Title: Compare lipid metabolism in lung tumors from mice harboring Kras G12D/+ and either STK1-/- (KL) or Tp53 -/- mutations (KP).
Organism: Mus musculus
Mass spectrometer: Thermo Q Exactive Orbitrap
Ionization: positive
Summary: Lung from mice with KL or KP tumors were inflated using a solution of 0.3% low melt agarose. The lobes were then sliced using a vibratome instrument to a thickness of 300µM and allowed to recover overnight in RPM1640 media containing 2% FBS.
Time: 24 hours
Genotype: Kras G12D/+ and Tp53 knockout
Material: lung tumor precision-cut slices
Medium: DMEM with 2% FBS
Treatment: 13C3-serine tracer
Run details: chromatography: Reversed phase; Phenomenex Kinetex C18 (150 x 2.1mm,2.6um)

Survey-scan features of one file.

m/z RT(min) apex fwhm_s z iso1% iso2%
907.796 10.80 7.1e5 26 - - -
817.498 10.81 2.2e6 5 1 47 18
1631.044 10.81 1.9e6 6 - - -
1654.041 10.81 1.5e6 5 1 64 -
800.580 10.81 1.0e6 13 1 79 -
687.542 10.81 1.0e6 6 1 57 -
1590.025 10.81 9.8e5 3 1 115 60
1745.071 10.81 9.8e5 11 - - -
726.526 10.81 7.1e5 3 1 38 -
926.574 10.82 5.9e6 5 1 48 -
808.512 10.82 4.0e6 14 1 81 34
909.548 10.82 3.3e6 6 1 58 -
1606.041 10.82 2.5e6 5 1 96 -
1566.023 10.82 1.3e6 5 1 93 86
651.525 10.82 8.3e5 5 - - -
1630.041 10.83 1.9e6 5 - - -
1582.041 10.83 1.6e6 5 1 106 63
1623.068 10.83 8.0e5 4 1 61 95
1542.025 10.84 7.1e6 4 1 92 44
811.521 10.84 4.6e6 10 - - -
1449.016 10.84 1.6e6 6 1 73 -
809.542 10.84 1.6e6 6 1 50 -
1656.055 10.84 1.4e6 6 1 119 -
1559.052 10.84 1.3e6 4 1 88 39
845.590 10.84 1.2e6 5 1 45 -
1540.007 10.84 9.3e5 6 1 92 -
792.516 10.84 9.3e5 6 1 43 -
794.502 10.84 8.7e5 6 - - -
769.498 10.85 6.8e6 7 1 45 -
1511.053 10.85 3.1e6 4 1 101 45
1608.055 10.85 2.8e6 6 1 99 44
1516.007 10.85 2.3e6 6 1 83 -
798.563 10.85 1.6e6 8 - - -
806.565 10.85 1.3e6 7 1 57 -
1649.083 10.85 1.1e6 4 - - -
687.495 10.85 9.9e5 6 1 49 -
783.548 10.85 8.6e5 5 - - -
770.562 10.85 7.9e5 6 - - -
538.482 10.86 5.2e6 7 - - -
1535.053 10.86 1.2e6 5 1 135 58
729.506 10.86 1.2e6 5 - - -
829.538 10.86 8.0e5 11 - - -
723.517 10.86 7.9e5 4 - - -
1746.088 10.87 1.0e6 5 1 77 32
1632.057 10.88 3.9e6 5 1 95 52
762.518 10.88 1.5e6 9 - - -
1354.974 10.88 1.5e6 5 1 71 42
1527.047 10.88 1.1e6 4 1 67 50
1650.086 10.88 8.2e5 5 - - -
758.569 10.88 7.3e5 16 - - -
782.545 10.88 3.9e6 5 - - -
910.579 10.88 2.6e6 5 1 59 -
785.542 10.88 2.6e6 5 1 51 16
947.779 10.88 2.1e6 27 - - -
539.486 10.88 1.9e6 7 - - -
793.498 10.88 1.9e6 7 - - -
768.517 10.88 1.9e6 5 1 38 -
744.517 10.88 1.8e6 4 1 42 -
844.614 10.88 1.4e6 6 - - -
510.487 10.88 1.1e6 5 1 42 -
723.661 10.88 9.9e5 5 1 63 -
785.473 10.88 8.8e5 7 1 57 -
811.595 10.88 8.3e5 4 - - -
776.579 10.88 7.9e5 6 - - -
533.355 10.88 7.5e5 5 2 96 -
870.754 10.89 5.0e6 46 - - -
787.521 10.89 4.5e6 11 - - -
974.797 10.89 2.7e6 25 - - -
721.645 10.89 1.5e6 12 - - -
907.530 10.89 1.4e6 8 1 60 -
806.531 10.89 1.0e6 5 1 65 -
800.522 10.89 7.1e5 6 - - -
784.511 10.90 6.3e6 13 1 69 27
862.624 10.90 3.3e6 6 1 43 14
1244.785 10.90 1.9e6 5 1 82 30
761.542 10.90 1.8e6 6 1 46 -
614.382 10.90 8.5e5 6 - - -
760.511 10.91 5.1e6 13 - - -
763.521 10.91 4.8e6 13 - - -
1209.746 10.91 1.7e6 5 1 68 -
737.639 10.91 1.4e6 6 1 56 -
783.534 10.91 9.6e5 3 - - -
845.618 10.91 7.5e5 5 - - -
690.506 10.92 4.3e6 10 - - -
566.418 10.92 3.9e6 5 1 33 -
902.807 10.92 1.1e6 18 - - -
782.531 10.92 1.0e6 3 - - -
722.648 10.92 7.4e5 10 - - -
886.579 10.93 7.6e6 8 1 51 -
900.801 10.93 3.6e6 43 - - -
871.757 10.93 3.3e6 26 1 36 104
821.532 10.93 2.8e6 5 1 59 -
1249.739 10.93 2.2e6 5 1 61 27
714.505 10.93 1.7e6 7 1 54 -
1024.677 10.93 1.4e6 6 1 64 26
758.532 10.93 1.4e6 4 1 46 -
796.547 10.93 1.3e6 6 1 52 -
931.851 10.93 1.2e6 25 - - -
838.558 10.94 7.7e6 5 1 51 -
761.515 10.94 3.5e6 14 - - -
776.522 10.94 1.8e6 8 1 52 -
752.542 10.94 1.7e6 5 - - -
764.525 10.94 1.7e6 7 - - -
735.516 10.94 1.1e6 5 - - -
868.568 10.94 7.3e5 6 - - -
563.503 10.94 6.3e6 5 1 36 9
903.810 10.94 2.6e6 22 - - -
691.509 10.94 1.8e6 9 - - -
757.574 10.95 3.4e6 5 1 47 10
797.732 10.95 3.2e6 39 - - -
901.804 10.95 2.7e6 26 - - -
713.511 10.95 2.7e6 5 1 35 34
677.692 10.95 1.8e6 4 1 58 -
782.588 10.95 1.0e6 5 1 45 -
936.837 10.95 7.9e5 37 - - -
749.531 10.96 2.2e6 4 1 44 -
874.767 10.96 1.9e6 21 1 41 -
676.528 10.96 1.4e6 4 - - -
819.514 10.96 1.3e6 4 1 44 -
905.790 10.96 8.9e5 24 - - -
828.558 10.97 2.7e6 4 1 40 -
928.590 10.97 2.6e6 9 - - -
731.520 10.97 1.8e6 5 1 38 -
888.591 10.97 1.6e6 7 1 62 -
794.722 10.97 1.6e6 37 - - -
754.546 10.97 1.2e6 6 1 27 -
811.531 10.98 3.5e6 6 - - -
1475.032 10.98 1.6e6 4 1 91 31
834.527 10.98 1.5e6 10 - - -
705.553 10.98 1.3e6 5 1 40 -
1425.016 10.98 1.3e6 6 1 72 38
719.569 10.98 9.3e5 5 - - -
811.559 10.98 7.4e5 5 - - -
637.518 10.99 3.4e6 6 1 46 14
1451.032 10.99 3.1e6 5 1 75 45
914.574 10.99 2.4e6 5 1 49 17
730.527 10.99 2.4e6 11 - - -
897.548 10.99 1.5e6 4 1 58 -
912.567 10.99 9.9e5 9 - - -
1040.672 10.99 7.3e5 4 - - -
890.574 11.01 5.4e6 5 1 51 18
753.543 11.01 2.8e6 9 - - -
911.563 11.01 1.8e6 8 - - -
689.542 11.01 1.4e6 6 - - -
891.535 11.01 1.1e6 5 1 58 -
688.538 11.01 1.0e6 4 - - -
686.532 11.01 9.1e5 5 - - -
695.563 11.01 8.5e5 6 1 64 82
1458.037 11.01 7.3e5 3 1 101 -
589.518 11.02 7.2e6 9 1 44 10
873.548 11.02 4.7e6 5 1 48 16
810.528 11.02 2.9e6 15 - - -
849.548 11.02 2.6e6 5 1 57 -
837.641 11.02 1.5e6 6 1 57 -
705.722 11.02 1.4e6 4 1 51 -
691.549 11.02 1.1e6 6 1 61 78
687.536 11.02 1.0e6 6 - - -
690.546 11.02 1.0e6 5 - - -
783.547 11.02 9.3e5 8 1 60 -
854.645 11.02 8.5e5 5 - - -
912.593 11.02 8.2e5 14 - - -
664.491 11.02 7.3e5 12 - - -
866.574 11.03 2.1e6 5 1 50 14
867.535 11.03 9.4e5 4 1 59 -
684.525 11.03 9.0e5 6 - - -
821.553 11.04 3.1e6 5 1 41 -
561.523 11.04 3.1e6 5 1 33 -
862.578 11.04 1.5e6 5 - - -
1592.062 11.04 9.0e5 3 1 82 -
685.529 11.04 8.9e5 6 - - -
613.271 11.05 1.7e6 5 1 23 -
1496.041 11.05 8.3e5 4 1 74 -
745.498 11.06 5.7e6 5 1 40 -
1081.698 11.06 3.5e6 5 1 60 21
696.474 11.06 2.1e6 5 1 52 21
731.738 11.06 1.5e6 4 1 65 -
948.329 11.06 1.4e6 7 1 43 -
1568.062 11.06 1.1e6 4 1 108 56
1463.053 11.06 1.1e6 4 1 79 46
1611.076 11.06 7.8e5 7 - - -
820.548 11.06 7.7e5 6 - - -
947.523 11.06 7.5e5 5 2 76 -
1446.026 11.07 8.1e6 4 1 80 37
748.547 11.07 7.4e6 10 1 50 -
772.548 11.07 2.5e6 6 1 25 -
1584.054 11.07 1.0e6 5 1 71 -
949.700 11.07 1.0e6 4 1 46 -
738.563 11.07 9.8e5 4 - - -
1065.703 11.08 3.4e6 5 1 63 19
649.401 11.08 1.8e6 5 1 54 -
636.459 11.08 1.5e6 5 1 47 -
1577.085 11.08 8.4e5 3 1 71 -
1468.007 11.08 8.0e5 4 1 93 -
1560.057 11.08 4.6e6 4 1 92 43
805.537 11.08 3.9e6 5 - - -
840.574 11.08 2.4e6 6 1 51 17
823.547 11.08 2.4e6 5 1 51 -
536.277 11.08 7.9e5 5 - - -
793.548 11.09 1.8e6 5 1 68 -
1674.089 11.09 1.5e6 6 1 106 64
